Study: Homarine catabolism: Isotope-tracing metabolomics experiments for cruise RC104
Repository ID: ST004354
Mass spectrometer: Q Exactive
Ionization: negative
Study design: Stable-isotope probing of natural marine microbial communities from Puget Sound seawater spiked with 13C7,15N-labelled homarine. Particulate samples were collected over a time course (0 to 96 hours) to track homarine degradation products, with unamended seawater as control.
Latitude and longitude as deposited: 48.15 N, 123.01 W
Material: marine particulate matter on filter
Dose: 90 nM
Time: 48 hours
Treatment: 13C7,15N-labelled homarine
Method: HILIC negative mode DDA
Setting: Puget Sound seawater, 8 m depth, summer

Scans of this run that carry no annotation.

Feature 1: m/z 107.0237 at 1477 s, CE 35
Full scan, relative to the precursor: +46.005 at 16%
64.005   10; 64.018   3; 65.013   100; 65.997   41; 107.024   23

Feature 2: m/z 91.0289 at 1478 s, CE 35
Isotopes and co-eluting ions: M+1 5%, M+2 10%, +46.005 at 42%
50.002   23; 59.966   1; 64.005   1; 64.018   5; 65.013   3; 74.990   6; 91.029   100

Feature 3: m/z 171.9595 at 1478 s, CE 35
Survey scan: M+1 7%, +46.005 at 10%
65.013   43; 65.995   100; 65.997   20; 89.013   19; 106.040   27; 118.029   34; 118.040   24; 130.040   48; 145.040   80; 145.051   62

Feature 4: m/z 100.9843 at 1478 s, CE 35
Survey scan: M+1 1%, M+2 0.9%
56.995   100; 60.992   45; 61.890   4; 96.062   5

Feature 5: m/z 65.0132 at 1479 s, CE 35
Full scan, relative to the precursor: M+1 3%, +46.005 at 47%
64.005   4; 65.013   100

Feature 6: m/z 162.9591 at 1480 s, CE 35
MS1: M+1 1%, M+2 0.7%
56.995   100; 96.987   3; 122.966   70; 140.977   39; 162.959   16

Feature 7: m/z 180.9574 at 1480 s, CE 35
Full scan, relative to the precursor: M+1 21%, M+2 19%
56.995   8; 74.993   100; 82.040   2; 122.966   4; 140.964   46; 158.975   15; 166.956   2; 180.957   4

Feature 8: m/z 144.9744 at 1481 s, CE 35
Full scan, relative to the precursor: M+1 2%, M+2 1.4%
56.995   100; 60.992   15; 64.904   3; 76.884   3; 100.984   10; 118.039   6

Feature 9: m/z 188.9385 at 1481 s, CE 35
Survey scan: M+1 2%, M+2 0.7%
56.995   88; 59.984   13; 162.959   6; 188.939   100

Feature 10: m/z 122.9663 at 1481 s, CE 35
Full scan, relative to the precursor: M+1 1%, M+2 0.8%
56.995   100; 59.984   35; 65.013   7; 70.071   4; 81.045   5; 89.946   4; 96.008   3; 96.044   4; 122.967   8

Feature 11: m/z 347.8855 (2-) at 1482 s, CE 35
56.995   11; 162.959   6; 188.939   100; 206.949   33; 294.903   68; 312.914   33; 347.886   14; 356.904   4; 400.868   82; 506.832   13

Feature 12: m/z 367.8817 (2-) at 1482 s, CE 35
188.939   90; 206.949   35; 228.931   13; 294.903   71; 312.914   36; 334.896   43; 347.886   34; 367.882   8; 400.868   100; 506.832   14

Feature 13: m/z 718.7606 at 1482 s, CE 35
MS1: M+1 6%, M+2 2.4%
56.994   7; 188.939   31; 206.949   11; 294.903   21; 312.914   11; 400.868   75; 506.832   33; 559.815   6; 612.796   24; 718.761   100

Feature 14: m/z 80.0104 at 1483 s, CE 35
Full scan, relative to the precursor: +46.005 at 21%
61.969   100; 70.030   87; 70.089   79

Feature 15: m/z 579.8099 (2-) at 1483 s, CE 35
188.939   14; 294.903   16; 312.914   7; 400.868   59; 506.832   31; 559.814   100; 560.316   5; 579.810   39; 612.796   21; 718.761   9

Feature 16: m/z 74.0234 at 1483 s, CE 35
57.992   100; 59.013   3; 59.984   11; 74.023   100

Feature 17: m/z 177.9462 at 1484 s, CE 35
56.995   8; 65.997   3; 71.982   100; 109.040   2; 121.040   2; 122.966   6; 140.977   4; 151.050   4; 166.956   5; 177.946   3

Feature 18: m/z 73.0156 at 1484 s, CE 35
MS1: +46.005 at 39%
56.889   3; 57.992   8; 58.781   3; 63.751   3; 63.773   3; 63.792   3; 66.352   3; 66.665   3; 69.216   3; 73.016   100

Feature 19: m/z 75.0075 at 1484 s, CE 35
57.992   4; 59.966   1; 62.907   1; 67.934   1; 72.992   7; 75.007   100

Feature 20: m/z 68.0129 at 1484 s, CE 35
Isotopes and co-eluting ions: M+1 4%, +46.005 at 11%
50.002   35; 65.997   3; 68.013   100

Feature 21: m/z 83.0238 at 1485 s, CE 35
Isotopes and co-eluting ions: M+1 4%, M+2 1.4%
65.013   5; 65.997   1; 68.000   3; 83.024   100

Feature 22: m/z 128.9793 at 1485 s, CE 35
58.029   38; 71.024   24; 72.008   33; 83.049   23; 84.989   100; 85.065   24; 86.024   60; 87.055   35; 99.019   26; 102.021   21

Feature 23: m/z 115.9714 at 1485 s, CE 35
58.029   5; 60.992   3; 65.013   28; 71.982   14; 74.023   14; 86.023   3; 89.013   100; 90.008   4

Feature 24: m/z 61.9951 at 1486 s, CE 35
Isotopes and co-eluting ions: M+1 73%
60.992   1; 61.948   1; 61.987   100; 61.995   98

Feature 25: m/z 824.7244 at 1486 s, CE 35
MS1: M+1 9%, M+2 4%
188.939   15; 206.949   6; 294.903   9; 312.915   5; 400.868   83; 452.685   3; 506.832   31; 612.796   32; 718.759   11; 824.725   100

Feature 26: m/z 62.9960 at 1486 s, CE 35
62.996   100

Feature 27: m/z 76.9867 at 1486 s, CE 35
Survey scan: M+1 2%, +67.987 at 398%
59.984   100; 76.987   5

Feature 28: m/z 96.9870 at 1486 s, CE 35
56.995   100; 69.008   2; 80.916   8; 82.016   2

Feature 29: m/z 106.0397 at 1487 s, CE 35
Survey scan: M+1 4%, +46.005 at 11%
64.018   10; 65.013   15; 65.997   3; 76.923   1; 79.029   2; 106.040   100

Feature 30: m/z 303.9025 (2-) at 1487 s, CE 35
74.993   87; 140.965   27; 180.957   20; 188.939   42; 206.937   29; 206.949   20; 224.947   33; 294.903   28; 312.915   15; 400.868   100

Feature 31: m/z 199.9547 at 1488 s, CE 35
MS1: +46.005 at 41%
65.013   7; 65.997   4; 80.916   27; 93.990   100; 94.992   6; 130.040   6; 131.035   4; 146.035   7; 157.051   4; 173.046   16

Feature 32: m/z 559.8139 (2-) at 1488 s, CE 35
188.939   15; 206.949   5; 294.903   16; 312.914   8; 400.867   54; 506.832   20; 559.814   100; 612.796   14; 718.762   6; 824.724   1

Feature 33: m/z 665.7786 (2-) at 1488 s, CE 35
188.939   9; 294.903   7; 312.914   4; 400.867   29; 506.832   15; 559.814   16; 612.796   27; 665.779   100; 718.761   7; 824.725   4

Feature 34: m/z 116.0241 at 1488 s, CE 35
58.029   5; 60.992   4; 65.013   27; 71.982   13; 73.028   3; 74.023   15; 86.024   3; 89.013   92; 90.008   10; 116.024   100

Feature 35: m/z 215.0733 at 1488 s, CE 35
65.957   12; 66.965   24; 93.053   4; 142.996   4; 144.000   5; 144.008   6; 147.100   9; 149.115   14; 188.046   5; 215.074   100

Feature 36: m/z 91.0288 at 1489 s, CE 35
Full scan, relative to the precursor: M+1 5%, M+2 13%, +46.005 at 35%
50.002   27; 64.005   1; 64.018   4; 65.013   3; 74.990   6; 91.029   100

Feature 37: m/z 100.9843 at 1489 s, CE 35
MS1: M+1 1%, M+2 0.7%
53.995   5; 56.995   100; 60.992   49; 80.084   5

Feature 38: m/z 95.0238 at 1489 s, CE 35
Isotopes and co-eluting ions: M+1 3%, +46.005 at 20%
50.002   7; 65.013   3; 65.997   2; 67.029   8; 68.013   38; 76.969   100; 78.918   16; 95.024   56

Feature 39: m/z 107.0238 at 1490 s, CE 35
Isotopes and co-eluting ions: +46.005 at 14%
64.005   12; 64.018   2; 65.013   100; 65.997   41; 79.029   2; 107.024   23

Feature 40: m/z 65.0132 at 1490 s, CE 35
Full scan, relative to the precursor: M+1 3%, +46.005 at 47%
64.005   4; 65.013   100

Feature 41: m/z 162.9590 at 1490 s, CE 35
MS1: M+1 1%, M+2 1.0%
56.995   100; 96.987   2; 122.966   68; 140.977   40; 162.959   15

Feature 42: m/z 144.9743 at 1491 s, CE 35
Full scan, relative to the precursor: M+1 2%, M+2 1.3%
56.995   100; 59.033   3; 60.992   10; 91.994   3; 100.984   9; 118.040   9; 137.840   3

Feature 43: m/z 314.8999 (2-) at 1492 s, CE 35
56.995   11; 162.959   5; 188.939   100; 206.949   39; 228.931   34; 272.921   5; 294.903   31; 312.914   14; 400.867   78; 612.796   5

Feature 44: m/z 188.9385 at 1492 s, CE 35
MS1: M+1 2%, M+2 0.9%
56.995   96; 59.984   14; 162.959   6; 188.939   100

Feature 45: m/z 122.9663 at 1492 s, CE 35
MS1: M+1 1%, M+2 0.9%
54.948   3; 56.995   100; 59.984   32; 78.014   2; 81.045   5; 122.966   12

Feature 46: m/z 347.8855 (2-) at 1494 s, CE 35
56.995   11; 162.959   5; 188.939   100; 206.949   34; 294.903   67; 312.914   31; 347.886   17; 356.904   4; 400.867   78; 506.832   11

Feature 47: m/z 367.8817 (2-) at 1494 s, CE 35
188.939   85; 206.949   31; 228.931   13; 294.903   71; 312.914   37; 334.896   49; 347.886   38; 367.882   8; 400.868   100; 506.832   15

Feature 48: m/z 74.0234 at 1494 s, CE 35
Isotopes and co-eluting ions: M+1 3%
57.992   91; 59.013   3; 59.984   8; 74.023   100

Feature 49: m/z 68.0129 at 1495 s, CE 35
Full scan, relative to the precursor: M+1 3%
50.002   39; 65.997   3; 68.013   100

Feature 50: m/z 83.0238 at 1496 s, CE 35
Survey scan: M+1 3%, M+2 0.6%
65.013   5; 65.997   2; 66.895   1; 68.000   3; 83.024   100

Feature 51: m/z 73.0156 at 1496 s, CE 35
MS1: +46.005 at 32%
54.489   2; 56.995   2; 57.992   9; 69.466   2; 73.016   100

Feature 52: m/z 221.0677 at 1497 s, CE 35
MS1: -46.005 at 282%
56.995   100; 59.013   29; 74.993   54; 74.995   39; 140.964   40; 162.959   40; 180.957   87; 188.939   27; 194.056   29; 221.068   36

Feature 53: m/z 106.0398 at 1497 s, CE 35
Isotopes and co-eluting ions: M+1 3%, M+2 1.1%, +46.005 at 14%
64.018   11; 65.013   16; 65.997   4; 79.029   1; 106.040   100

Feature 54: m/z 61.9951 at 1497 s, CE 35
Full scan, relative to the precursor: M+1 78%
60.992   1; 61.987   100; 61.995   91

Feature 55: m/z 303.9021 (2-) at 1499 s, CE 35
74.993   92; 140.964   29; 180.957   20; 188.939   47; 206.937   31; 206.949   21; 224.947   34; 294.903   29; 312.915   17; 400.867   100

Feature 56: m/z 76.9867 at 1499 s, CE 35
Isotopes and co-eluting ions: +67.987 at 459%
59.984   100; 76.987   5

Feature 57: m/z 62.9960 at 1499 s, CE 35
62.996   100

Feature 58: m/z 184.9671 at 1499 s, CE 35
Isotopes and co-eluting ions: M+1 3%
73.892   50; 111.108   52; 136.051   72; 144.998   56; 158.035   100
